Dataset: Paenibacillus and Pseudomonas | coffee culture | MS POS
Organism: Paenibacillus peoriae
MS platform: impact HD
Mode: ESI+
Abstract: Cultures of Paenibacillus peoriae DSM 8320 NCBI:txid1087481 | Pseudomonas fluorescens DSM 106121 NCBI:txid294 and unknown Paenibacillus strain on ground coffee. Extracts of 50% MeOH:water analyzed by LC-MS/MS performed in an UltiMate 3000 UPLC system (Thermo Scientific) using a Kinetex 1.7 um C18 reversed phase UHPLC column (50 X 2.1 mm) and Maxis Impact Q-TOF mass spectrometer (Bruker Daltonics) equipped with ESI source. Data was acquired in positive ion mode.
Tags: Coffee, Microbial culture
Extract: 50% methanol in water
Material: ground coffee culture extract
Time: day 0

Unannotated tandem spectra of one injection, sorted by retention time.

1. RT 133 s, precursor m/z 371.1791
peaks = [(369.1668, 14), (369.1364, 18), (354.1278, 5), (234.0517, 9), (225.0968, 13), (223.0825, 29), (211.0676, 6), (208.0697, 18), (198.1007, 8), (197.0998, 73), (196.0617, 16), (195.0584, 89), (190.0548, 9), (188.0410, 8), (178.0893, 9), (178.0570, 6), (178.0269, 6), (177.0700, 24), (177.0235, 38), (176.0383, 22), (163.0045, 14), (150.0549, 6), (148.0395, 10), (148.0130, 12), (147.0405, 37), (147.0077, 100), (144.9910, 28), (138.0273, 12), (129.0265, 23), (121.0462, 11), (120.0380, 8), (119.0070, 5), (110.0262, 7), (90.0070, 20), (86.0473, 31), (83.9952, 16)]

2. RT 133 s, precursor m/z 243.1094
peaks = [(241.1105, 7), (241.0764, 9), (230.0883, 10), (229.0856, 66), (229.0481, 6), (226.0617, 7), (224.0444, 6), (216.0757, 7), (215.0630, 17), (214.0589, 100), (202.0579, 10), (200.0776, 7), (200.0427, 5), (198.0629, 10), (196.0471, 9), (187.0626, 6), (186.0608, 31), (185.0757, 6), (184.0435, 8), (174.0594, 6), (160.0404, 6), (158.0628, 7), (149.0723, 9), (148.0384, 8), (136.0363, 16), (134.0216, 8), (123.0037, 10), (122.0200, 5), (120.0392, 17), (108.0009, 13), (106.0210, 5), (105.0257, 15), (103.0089, 9), (95.9980, 9), (86.0477, 17), (83.9947, 22)]

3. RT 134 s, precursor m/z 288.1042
peaks = [(288.1036, 79), (286.1249, 55), (286.0890, 49), (273.0785, 14), (272.0717, 11), (268.0752, 14), (258.0552, 29), (244.1094, 14), (244.0754, 18), (243.0974, 15), (242.0944, 20), (240.0788, 13), (230.0920, 12), (230.0569, 25), (228.0766, 17), (226.0626, 32), (216.0390, 65), (214.0597, 12), (202.0588, 13), (200.0802, 11), (192.0727, 15), (175.0430, 12), (174.0594, 14), (170.0277, 16), (150.0558, 100), (148.0394, 14), (146.0602, 14), (137.0218, 15), (136.0380, 12), (134.0218, 24), (122.0195, 12), (120.0391, 16), (108.0003, 13), (107.0285, 34), (98.0503, 22), (95.9978, 20)]

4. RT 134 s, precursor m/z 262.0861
peaks = [(262.0864, 79), (260.1425, 32), (260.1060, 100), (260.0714, 71), (246.0884, 22), (245.0454, 21), (244.0753, 26), (218.0919, 26), (218.0552, 21), (216.0752, 34), (214.0594, 21), (204.0738, 31), (202.0576, 36), (200.0781, 18), (200.0416, 32), (190.0561, 24), (189.0458, 16), (188.0763, 30), (188.0400, 30), (187.0662, 16), (186.0597, 27), (176.0393, 30), (175.0604, 18), (174.0593, 33), (163.0052, 25), (162.0578, 27), (160.0409, 38), (150.0545, 20), (148.0387, 30), (146.0237, 27), (136.0362, 34), (134.0211, 32), (120.0392, 79), (109.0084, 23), (108.0004, 64), (98.9295, 29)]

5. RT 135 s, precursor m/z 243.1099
peaks = [(241.1109, 11), (241.0751, 8), (230.0881, 10), (229.0847, 77), (229.0482, 12), (228.0770, 9), (226.0620, 8), (215.0627, 21), (214.0598, 100), (202.0566, 10), (200.0769, 12), (199.0630, 9), (187.0578, 7), (186.0606, 33), (185.0767, 8), (184.0452, 7), (174.0578, 8), (172.0437, 11), (158.0615, 9), (149.0723, 9), (148.0386, 11), (144.0443, 10), (137.0221, 9), (136.0366, 22), (134.0215, 12), (132.0621, 14), (123.0030, 12), (120.0396, 19), (108.0004, 18), (107.0285, 8), (105.0253, 16), (103.0101, 12), (95.9982, 8), (91.0070, 8), (86.0477, 32), (83.9952, 57)]

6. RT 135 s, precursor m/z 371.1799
peaks = [(369.1703, 14), (369.1375, 18), (369.1016, 6), (354.1208, 7), (256.0754, 7), (234.0523, 11), (225.0973, 10), (223.0822, 19), (208.0695, 16), (198.1017, 9), (197.0993, 60), (196.0622, 14), (195.0584, 100), (190.0560, 10), (188.0412, 7), (178.0897, 7), (178.0558, 7), (177.0712, 15), (177.0233, 22), (176.0392, 18), (166.0540, 7), (163.0050, 10), (162.0215, 7), (148.0393, 9), (148.0107, 8), (147.0402, 28), (147.0076, 59), (144.9923, 14), (138.0274, 16), (129.0268, 20), (121.0473, 6), (120.0392, 8), (110.0267, 11), (90.0070, 21), (86.0474, 22), (83.9952, 18)]

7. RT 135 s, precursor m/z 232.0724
peaks = [(232.0726, 98), (230.0925, 100), (230.0572, 32), (217.0477, 43), (216.0741, 25), (216.0376, 23), (215.0664, 51), (215.0318, 43), (214.0601, 29), (212.0441, 14), (200.0427, 23), (190.0569, 17), (189.0463, 18), (188.0772, 27), (188.0418, 24), (187.0667, 22), (186.0611, 26), (175.0433, 25), (174.0588, 21), (173.0497, 16), (172.0799, 23), (172.0440, 25), (162.0570, 15), (160.0411, 39), (158.0620, 27), (148.0383, 21), (146.0604, 16), (146.0236, 19), (144.0444, 15), (136.0369, 15), (134.0208, 21), (133.0141, 13), (122.0196, 52), (120.0391, 23), (109.0081, 24), (108.0005, 35)]

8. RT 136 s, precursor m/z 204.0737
peaks = [(204.0751, 100), (202.0592, 44), (188.0406, 13), (187.0640, 6), (186.0594, 9), (177.0416, 10), (176.0739, 9), (176.0387, 74), (174.0596, 10), (162.0266, 8), (161.0445, 10), (160.0693, 9), (160.0417, 32), (159.0564, 8), (159.0320, 8), (158.0612, 8), (158.0265, 7), (157.0432, 6), (148.0408, 23), (147.0317, 12), (146.0484, 7), (146.0231, 22), (145.0397, 8), (144.0444, 7), (138.0162, 7), (136.0373, 12), (134.0211, 17), (133.0314, 6), (133.0141, 10), (132.0416, 9), (131.0327, 8), (130.0261, 11), (123.0277, 7), (118.0227, 8), (108.0011, 17), (80.9837, 15)]

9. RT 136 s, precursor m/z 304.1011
peaks = [(304.1020, 34), (302.1545, 21), (302.1222, 55), (302.0873, 16), (288.1032, 9), (272.0722, 40), (258.0901, 10), (256.0758, 9), (244.0742, 19), (242.0953, 9), (231.0605, 16), (230.0562, 100), (229.0800, 8), (229.0499, 8), (216.0735, 9), (215.0633, 11), (214.0603, 17), (212.0437, 9), (202.0583, 8), (195.0594, 7), (188.0396, 9), (186.0597, 10), (184.0455, 12), (176.0744, 11), (176.0394, 15), (174.0593, 10), (162.0573, 8), (162.0215, 18), (160.0411, 8), (148.0388, 9), (136.0374, 10), (134.0219, 12), (122.0192, 8), (120.0395, 10), (95.9968, 10), (80.9838, 8)]

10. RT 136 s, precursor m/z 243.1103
peaks = [(241.1116, 10), (241.0741, 16), (230.0865, 11), (229.0851, 68), (228.0760, 18), (228.0412, 11), (226.0607, 9), (216.0750, 9), (215.0609, 14), (214.0594, 100), (202.0572, 11), (200.0766, 9), (200.0422, 9), (199.0670, 10), (198.0625, 12), (198.0268, 9), (187.0657, 12), (186.0599, 32), (185.0774, 12), (163.0891, 11), (158.0633, 9), (151.0400, 9), (149.0705, 12), (148.0390, 10), (137.0213, 9), (136.0366, 17), (134.0220, 10), (132.0630, 18), (123.0025, 20), (120.0393, 21), (108.0007, 20), (107.0295, 11), (105.0257, 14), (98.9297, 12), (86.0479, 69), (83.9953, 87)]

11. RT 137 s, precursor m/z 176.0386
peaks = [(176.0391, 69), (174.0591, 19), (160.0409, 8), (149.0437, 6), (148.0746, 6), (148.0395, 52), (148.0025, 13), (147.0307, 30), (146.0596, 7), (146.0242, 19), (144.0433, 13), (134.0214, 91), (133.0488, 6), (133.0133, 50), (132.0414, 30), (131.0334, 8), (130.0260, 13), (126.0142, 4), (122.0190, 5), (121.0436, 7), (120.0397, 100), (120.0020, 6), (119.0314, 4), (118.0228, 11), (117.0157, 5), (108.0004, 33), (107.0290, 23), (106.0206, 15), (105.0154, 5), (104.0054, 4), (103.0091, 5), (92.0029, 5), (91.0067, 5), (80.9840, 7), (79.9994, 6), (79.0033, 5)]

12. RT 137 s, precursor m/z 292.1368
peaks = [(292.1360, 100), (290.1552, 38), (290.1206, 67), (290.0874, 21), (274.1229, 21), (248.1108, 12), (247.1217, 17), (246.0884, 19), (245.1085, 11), (244.0734, 20), (230.0934, 12), (230.0551, 15), (218.0893, 17), (216.0760, 12), (216.0397, 32), (204.0735, 15), (202.0583, 17), (190.0572, 12), (176.0390, 17), (174.0601, 15), (170.0284, 16), (166.0889, 35), (163.0901, 18), (162.0578, 14), (162.0215, 12), (160.0418, 13), (150.0555, 12), (148.0403, 15), (136.0372, 34), (134.0214, 13), (122.0197, 15), (108.0009, 12), (98.0504, 37), (96.0341, 51), (95.9982, 21), (80.9835, 32)]

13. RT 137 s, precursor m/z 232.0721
peaks = [(232.0721, 88), (230.0931, 76), (230.0566, 39), (217.0464, 30), (216.0763, 26), (216.0382, 25), (215.0671, 42), (215.0312, 100), (214.0588, 25), (213.0503, 14), (200.0414, 21), (189.0509, 17), (188.0752, 20), (188.0415, 27), (187.0652, 16), (186.0614, 19), (175.0427, 18), (174.0602, 17), (173.0493, 25), (172.0789, 18), (172.0431, 16), (162.0568, 15), (161.0489, 21), (160.0420, 43), (159.0577, 15), (156.0303, 15), (148.0399, 14), (146.0238, 24), (144.0433, 20), (137.0219, 25), (136.0377, 22), (134.0217, 20), (122.0190, 66), (120.0397, 19), (109.0088, 19), (108.0007, 30)]

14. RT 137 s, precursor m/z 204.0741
peaks = [(204.0750, 100), (202.0897, 9), (202.0582, 79), (190.0559, 9), (189.0473, 10), (186.0248, 16), (184.0448, 10), (178.0537, 10), (176.0754, 11), (176.0394, 64), (175.0580, 10), (174.0590, 34), (173.0512, 33), (163.0272, 9), (162.0578, 14), (161.0472, 19), (160.0409, 38), (159.0598, 10), (159.0345, 18), (158.0611, 11), (158.0259, 11), (148.0392, 32), (147.0310, 40), (146.0573, 12), (146.0234, 34), (145.0416, 13), (144.0437, 19), (138.0179, 9), (136.0373, 10), (134.0204, 24), (133.0140, 12), (132.0408, 15), (130.0265, 16), (120.0397, 12), (108.0009, 17), (80.9835, 19)]

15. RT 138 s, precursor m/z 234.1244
peaks = [(234.1254, 100), (232.1084, 58), (232.0733, 70), (218.0542, 16), (217.0462, 23), (216.0749, 38), (216.0378, 20), (190.0576, 33), (189.0482, 21), (188.0766, 27), (188.0415, 29), (186.0614, 21), (178.0547, 16), (176.0755, 20), (176.0401, 23), (174.0606, 21), (173.0488, 17), (172.0795, 17), (172.0425, 22), (164.0371, 23), (162.0575, 32), (161.0466, 22), (160.0412, 58), (156.0309, 18), (148.0399, 21), (147.0313, 23), (146.0235, 21), (137.0207, 43), (136.0379, 39), (134.0207, 23), (133.0130, 18), (123.0254, 20), (122.0192, 83), (109.0089, 26), (108.0012, 35), (96.0340, 17)]

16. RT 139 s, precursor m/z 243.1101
peaks = [(241.0745, 19), (231.0646, 16), (229.0844, 51), (228.0762, 15), (226.0616, 16), (215.0606, 16), (214.0597, 100), (202.0566, 24), (201.0741, 17), (200.0780, 20), (199.0941, 14), (199.0635, 19), (198.0624, 44), (198.0280, 27), (197.0505, 14), (187.0646, 22), (186.0605, 43), (185.0746, 14), (184.0447, 17), (172.0435, 15), (163.0896, 22), (160.0433, 14), (158.0613, 17), (149.0718, 15), (137.0219, 14), (136.0362, 27), (132.0629, 15), (125.0027, 20), (123.9998, 20), (123.0029, 18), (122.0198, 15), (120.0385, 29), (108.0000, 24), (107.0284, 22), (86.0477, 83), (83.9946, 43)]

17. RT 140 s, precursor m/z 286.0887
peaks = [(286.0888, 100), (284.1093, 50), (284.0741, 13), (270.0937, 10), (268.0766, 19), (243.0932, 8), (242.0937, 20), (242.0582, 9), (241.0791, 9), (240.0785, 17), (230.0910, 11), (229.0808, 12), (228.0769, 27), (227.0645, 9), (226.0628, 14), (215.0662, 10), (214.0593, 17), (212.0777, 9), (202.0582, 12), (200.0811, 8), (199.0683, 8), (198.0625, 10), (187.0678, 11), (186.0611, 10), (176.0408, 8), (174.0585, 9), (164.0377, 10), (160.0426, 12), (150.0555, 16), (148.0399, 9), (136.0354, 10), (135.0535, 9), (134.0216, 12), (122.0194, 9), (107.0283, 9), (95.9971, 10)]

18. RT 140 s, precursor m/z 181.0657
peaks = [(136.0577, 9), (135.0531, 100), (125.0302, 8), (122.0429, 8), (121.0347, 9), (109.0322, 12), (108.0242, 13), (107.0161, 11)]

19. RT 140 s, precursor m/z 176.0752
peaks = [(176.0755, 100), (174.0592, 26), (161.0493, 5), (160.0405, 6), (149.0437, 5), (148.0756, 6), (148.0388, 36), (147.0315, 15), (146.0242, 13), (144.0426, 7), (136.0018, 7), (135.0243, 7), (134.0212, 96), (133.0464, 7), (133.0130, 36), (132.0419, 26), (131.0329, 6), (130.0265, 7), (122.0192, 8), (121.0426, 5), (120.0396, 80), (118.0235, 8), (108.0002, 31), (107.0291, 14), (106.0205, 11), (105.0240, 4), (105.0144, 4), (104.0044, 5), (103.0079, 5), (92.0030, 5), (86.0467, 4), (80.9837, 4), (79.9994, 8)]

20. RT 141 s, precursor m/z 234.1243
peaks = [(234.1250, 74), (232.1083, 97), (232.0725, 100), (218.0921, 21), (216.0744, 31), (216.0411, 20), (206.0880, 19), (204.0730, 21), (190.0567, 37), (189.0488, 28), (188.0769, 32), (188.0410, 44), (186.0616, 22), (176.0751, 29), (176.0391, 34), (174.0581, 27), (173.0497, 24), (172.0438, 22), (162.0572, 45), (161.0486, 61), (160.0418, 77), (156.0306, 24), (150.0549, 23), (150.0202, 21), (148.0396, 59), (147.0303, 22), (146.0596, 18), (146.0237, 37), (136.0365, 33), (134.0217, 25), (132.0410, 33), (123.0514, 41), (122.0194, 49), (120.0394, 41), (109.0079, 28), (108.0002, 34)]

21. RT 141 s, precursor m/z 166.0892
peaks = [(166.0896, 18), (164.0734, 6), (164.0372, 100), (151.0634, 8), (150.0778, 6), (150.0557, 12), (149.0715, 13), (149.0109, 23), (148.0402, 8), (147.0298, 7), (146.0230, 32), (136.0376, 30), (136.0009, 11), (134.0213, 9), (126.9864, 43), (124.0343, 8), (123.9994, 7), (123.0500, 6), (123.0276, 21), (122.0439, 9), (122.0194, 15), (121.0356, 9), (121.0100, 20), (120.0031, 36), (118.0215, 7), (117.0152, 10), (110.0158, 9), (108.0358, 5), (108.0254, 6), (108.0016, 11), (97.0003, 5), (95.9978, 34), (95.0249, 6), (94.0179, 13), (91.0059, 13), (79.9997, 7)]

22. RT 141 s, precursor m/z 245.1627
peaks = [(243.0938, 17), (231.0640, 9), (230.0903, 9), (230.0554, 17), (229.0834, 29), (228.0768, 18), (214.0599, 35), (210.0630, 12), (203.0628, 7), (202.0935, 7), (202.0580, 13), (201.0750, 7), (200.0773, 12), (188.0737, 10), (188.0405, 16), (187.0677, 46), (186.0607, 100), (185.0739, 8), (185.0494, 8), (184.0453, 28), (174.0602, 8), (173.0472, 8), (172.0435, 17), (160.0411, 15), (159.0665, 12), (158.0621, 33), (146.0238, 7), (144.0432, 35), (136.0372, 11), (134.0213, 10), (123.0033, 8), (122.0189, 8), (120.0393, 19), (108.0012, 11), (107.0295, 13), (86.0474, 13)]

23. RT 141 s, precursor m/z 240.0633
peaks = [(238.1568, 6), (238.1187, 14), (238.0832, 10), (222.0512, 6), (220.1059, 6), (214.0604, 12), (203.0899, 6), (198.0633, 10), (194.0894, 7), (192.0721, 8), (182.0558, 7), (178.0548, 15), (164.0728, 7), (164.0369, 13), (163.0884, 11), (162.0553, 6), (161.0732, 13), (160.0402, 7), (158.0633, 6), (152.0337, 7), (150.0556, 15), (148.0390, 10), (147.0532, 9), (146.0478, 8), (136.0375, 13), (136.0010, 8), (133.0356, 8), (132.0392, 6), (124.0350, 6), (123.9987, 100), (122.0187, 8), (121.0360, 6), (109.0078, 7), (107.0279, 12), (98.9293, 6), (95.9999, 6)]

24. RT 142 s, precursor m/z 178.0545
peaks = [(178.0547, 100), (176.0755, 65), (176.0390, 19), (163.0287, 5), (160.0419, 9), (150.0550, 10), (150.0192, 6), (149.0434, 5), (148.0769, 4), (148.0395, 28), (147.0303, 9), (146.0239, 11), (137.0050, 5), (136.0011, 93), (135.0527, 24), (135.0273, 12), (134.0211, 91), (133.0459, 7), (133.0133, 33), (132.0418, 18), (130.0269, 6), (123.0233, 5), (122.0191, 58), (121.0417, 7), (120.0397, 64), (118.0223, 5), (117.0151, 5), (110.0169, 6), (109.0076, 17), (108.0004, 39), (107.0279, 15), (106.0208, 9), (105.0127, 5), (104.0059, 6), (103.0091, 5), (79.9995, 8)]

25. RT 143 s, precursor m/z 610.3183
peaks = [(610.3195, 88), (608.2416, 46), (607.2798, 20), (554.2958, 9), (553.2933, 32), (536.2823, 8), (535.2797, 22), (507.2917, 11), (457.2398, 10), (456.2378, 44), (422.1906, 9), (381.2007, 9), (353.2052, 12), (343.1840, 9), (325.1318, 13), (287.1633, 8), (286.1570, 45), (274.0873, 21), (269.1067, 8), (268.1077, 25), (250.0921, 8), (226.0955, 8), (211.1190, 17), (208.0713, 9), (196.0605, 10), (195.0586, 92), (183.1179, 16), (171.0446, 13), (163.0052, 31), (156.0456, 17), (155.0465, 100), (129.0623, 11), (127.0467, 87), (110.0289, 9), (86.0488, 12), (70.0130, 14)]

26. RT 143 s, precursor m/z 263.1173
peaks = [(263.1200, 52), (261.1380, 41), (261.1063, 77), (244.0728, 29), (218.0904, 18), (218.0557, 19), (217.0750, 18), (216.0752, 47), (207.0378, 23), (204.0733, 27), (202.0581, 29), (190.0561, 38), (188.0778, 32), (176.0737, 20), (176.0400, 33), (175.0548, 19), (174.0596, 42), (173.0522, 23), (163.0048, 38), (162.0579, 30), (160.0416, 42), (159.0329, 19), (152.0345, 52), (150.0551, 20), (150.0197, 50), (148.0399, 48), (146.0234, 24), (137.0211, 24), (136.0374, 37), (134.0219, 27), (127.0470, 37), (122.0196, 26), (121.0428, 21), (120.0393, 100), (108.0003, 37), (98.0507, 37)]

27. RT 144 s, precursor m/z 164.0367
peaks = [(164.0370, 100), (162.0913, 7), (162.0576, 11), (162.0213, 40), (151.0638, 9), (149.0721, 12), (149.0106, 24), (148.0373, 8), (147.0549, 8), (147.0304, 16), (146.0596, 15), (146.0236, 69), (136.0371, 74), (136.0009, 8), (135.0644, 9), (135.0271, 15), (134.0213, 85), (133.0135, 21), (126.9862, 20), (123.0506, 10), (123.0277, 7), (122.0428, 23), (122.0190, 19), (121.0365, 10), (121.0107, 11), (120.0030, 23), (118.0225, 17), (117.0145, 18), (108.0270, 8), (108.0002, 28), (106.0207, 21), (104.0055, 7), (95.9980, 20), (93.0096, 6), (91.0071, 23), (79.0041, 7)]

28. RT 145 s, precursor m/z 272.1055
peaks = [(272.1080, 100), (270.1301, 15), (270.0921, 54), (257.0823, 13), (256.0756, 13), (255.0921, 10), (244.0757, 10), (230.0915, 12), (230.0555, 9), (229.0811, 9), (228.0772, 13), (226.0613, 11), (216.0729, 9), (215.0640, 9), (214.0601, 15), (212.0759, 9), (202.0573, 11), (200.0778, 10), (198.0603, 12), (195.0588, 10), (188.0761, 9), (186.0604, 12), (184.0456, 11), (175.0436, 12), (160.0416, 14), (158.0620, 9), (157.0304, 11), (148.0389, 15), (137.0226, 26), (136.0241, 52), (134.0197, 14), (123.9987, 43), (122.0196, 11), (120.0403, 9), (108.0008, 12), (95.9988, 11)]

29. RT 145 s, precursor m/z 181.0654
peaks = [(181.0654, 17), (179.0583, 8), (164.0674, 5), (163.0536, 9), (152.0339, 4), (150.0579, 4), (137.0660, 5), (136.0597, 29), (136.0359, 5), (135.0531, 100), (135.0240, 6), (134.0215, 7), (125.0302, 5), (123.0240, 5), (122.0424, 31), (122.0207, 4), (121.0341, 15), (120.0335, 5), (111.0022, 7), (108.0238, 6), (107.0166, 9), (82.9995, 5), (80.9834, 5)]

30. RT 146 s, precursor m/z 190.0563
peaks = [(190.0564, 100), (188.0770, 69), (188.0417, 7), (187.0691, 7), (174.0604, 6), (173.0483, 8), (172.0436, 12), (165.0211, 22), (162.0578, 15), (162.0206, 9), (161.0487, 6), (160.0416, 19), (158.0615, 6), (148.0393, 19), (147.0312, 32), (146.0237, 33), (145.0477, 11), (144.0441, 52), (137.0216, 6), (136.0364, 6), (134.0207, 14), (133.0139, 29), (131.0335, 7), (130.0255, 10), (126.0145, 6), (123.0262, 8), (122.0192, 33), (118.0230, 8), (117.0147, 7), (109.0081, 14), (108.0006, 16), (107.0291, 16), (106.0211, 6), (95.0021, 10), (94.0181, 9), (80.9834, 15)]

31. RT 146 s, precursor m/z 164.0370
peaks = [(164.0368, 83), (162.0570, 21), (162.0211, 33), (149.0117, 19), (148.0629, 15), (148.0393, 20), (147.0551, 30), (147.0289, 15), (146.0594, 39), (146.0233, 69), (136.0379, 62), (135.0554, 18), (134.0206, 69), (133.0367, 26), (133.0135, 25), (132.0303, 16), (126.9863, 15), (122.0424, 100), (122.0188, 62), (121.0346, 96), (121.0104, 21), (120.0391, 21), (120.0028, 35), (118.0230, 21), (117.0159, 14), (109.9802, 16), (109.0308, 12), (108.0242, 26), (107.9995, 19), (107.0172, 23), (106.0220, 16), (95.9979, 33), (95.0246, 17), (94.0185, 46), (91.0066, 18), (88.9903, 13)]

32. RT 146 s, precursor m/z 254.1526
peaks = [(254.1532, 100), (252.1367, 52), (252.0876, 14), (241.0811, 13), (240.0697, 14), (238.0634, 12), (210.0642, 17), (198.0615, 16), (193.0947, 12), (192.0718, 16), (191.0744, 12), (190.0562, 16), (177.0664, 14), (164.0732, 13), (164.0376, 23), (163.0054, 17), (160.0400, 19), (152.0710, 38), (151.0403, 33), (150.0546, 16), (149.0710, 14), (148.0397, 21), (146.0594, 17), (146.0238, 12), (136.0383, 18), (135.0520, 22), (134.0226, 12), (133.0365, 15), (126.0882, 22), (124.0717, 31), (122.0175, 19), (120.0404, 12), (107.9999, 13), (98.0504, 49), (96.0340, 57), (94.0176, 15)]

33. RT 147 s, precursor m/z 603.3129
peaks = [(603.3137, 22), (504.2396, 7), (407.1828, 10), (360.1788, 5), (261.1015, 6), (245.1094, 12), (244.1060, 100), (233.1042, 6), (197.0999, 20), (169.1011, 13), (147.0398, 13), (136.0372, 10)]

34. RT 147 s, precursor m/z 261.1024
peaks = [(259.1229, 74), (259.0905, 47), (244.0730, 27), (242.0938, 18), (242.0589, 18), (216.0762, 34), (215.0905, 19), (214.0599, 17), (204.0737, 23), (203.0635, 20), (202.0570, 27), (201.0818, 21), (200.0753, 29), (198.0269, 21), (190.0560, 27), (188.0765, 47), (188.0402, 17), (187.0676, 19), (186.0627, 18), (185.0761, 21), (174.0584, 30), (173.0510, 28), (170.0344, 26), (162.0558, 20), (160.0409, 28), (152.0353, 26), (150.0555, 100), (148.0387, 29), (146.0243, 19), (144.0442, 25), (136.0364, 26), (122.0191, 31), (120.0388, 78), (108.0003, 22), (98.9293, 18), (80.9841, 19)]

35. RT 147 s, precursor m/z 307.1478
peaks = [(307.1489, 100), (305.1698, 40), (305.1354, 71), (305.1026, 31), (290.1192, 19), (288.1050, 32), (261.1378, 28), (260.1079, 31), (259.0895, 20), (246.0892, 20), (218.0894, 20), (216.0731, 27), (204.0735, 22), (192.0734, 23), (190.0598, 33), (189.0452, 20), (188.0428, 21), (178.0555, 28), (176.0394, 39), (174.0589, 25), (173.0759, 24), (162.0561, 23), (160.0410, 37), (152.0355, 19), (150.0556, 19), (148.0387, 38), (147.0565, 21), (136.0361, 38), (134.0211, 22), (120.0396, 29), (116.0289, 67), (114.0127, 61), (108.0009, 29), (95.9979, 52), (80.9839, 33), (70.0122, 31)]

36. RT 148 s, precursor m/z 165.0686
peaks = [(165.0688, 13), (163.0887, 17), (149.0714, 6), (148.0385, 7), (147.0557, 14), (146.0236, 6), (136.0374, 12), (135.0532, 6), (134.0203, 4), (133.0369, 6), (132.0290, 14), (126.0021, 8), (123.0484, 9), (123.0281, 4), (122.0428, 100), (122.0195, 9), (121.0348, 98), (120.0377, 6), (109.0320, 5), (108.0243, 22), (107.0168, 17), (95.9975, 10), (94.0179, 8), (88.9902, 10), (79.9995, 6)]

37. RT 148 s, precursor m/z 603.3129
peaks = [(603.3128, 25), (601.2448, 8), (600.2450, 8), (504.2443, 5), (407.1820, 10), (360.1778, 5), (261.1024, 8), (245.1100, 15), (244.1060, 100), (233.1039, 7), (227.0791, 6), (197.0997, 24), (169.1006, 14), (163.0055, 10), (147.0402, 18), (136.0371, 12), (70.0117, 6)]

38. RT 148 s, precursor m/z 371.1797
peaks = [(197.0997, 6), (177.0231, 4), (164.0089, 10), (163.0054, 100), (144.9918, 12), (135.0058, 15), (132.0634, 5), (116.9918, 4), (86.0478, 5)]

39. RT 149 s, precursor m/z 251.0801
peaks = [(249.1387, 29), (249.1067, 18), (233.0678, 11), (232.0723, 15), (215.0546, 29), (204.0740, 18), (192.0710, 13), (192.0337, 19), (190.0432, 16), (187.0557, 48), (185.0407, 23), (176.0378, 14), (174.0238, 28), (173.0393, 53), (164.0385, 14), (162.0574, 15), (161.0367, 61), (160.0322, 27), (159.0555, 21), (159.0211, 13), (152.0721, 19), (150.0555, 19), (150.0196, 16), (148.0371, 15), (147.0297, 16), (146.0235, 100), (145.0391, 15), (136.0368, 27), (133.0374, 11), (132.0051, 18), (122.0198, 12), (120.0023, 20), (118.0236, 16), (109.0091, 11), (108.0006, 13), (94.0187, 13)]

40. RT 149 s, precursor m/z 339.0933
peaks = [(337.1374, 15), (324.1076, 6), (320.1304, 4), (296.1130, 4), (294.0958, 5), (284.0727, 9), (280.0752, 5), (268.0403, 20), (230.0895, 4), (215.0346, 5), (206.0749, 9), (190.0577, 5), (178.0551, 6), (176.0408, 6), (174.0590, 4), (173.0513, 5), (166.0539, 4), (165.0224, 5), (163.0532, 5), (163.0046, 13), (150.0553, 6), (148.0398, 5), (148.0109, 11), (147.0075, 100), (138.0534, 8), (136.0379, 5), (123.0029, 6), (120.0395, 10), (119.0077, 16), (110.0282, 12), (108.0008, 5), (95.9987, 7), (91.0076, 5), (84.0320, 7), (80.9833, 5), (70.0120, 5)]
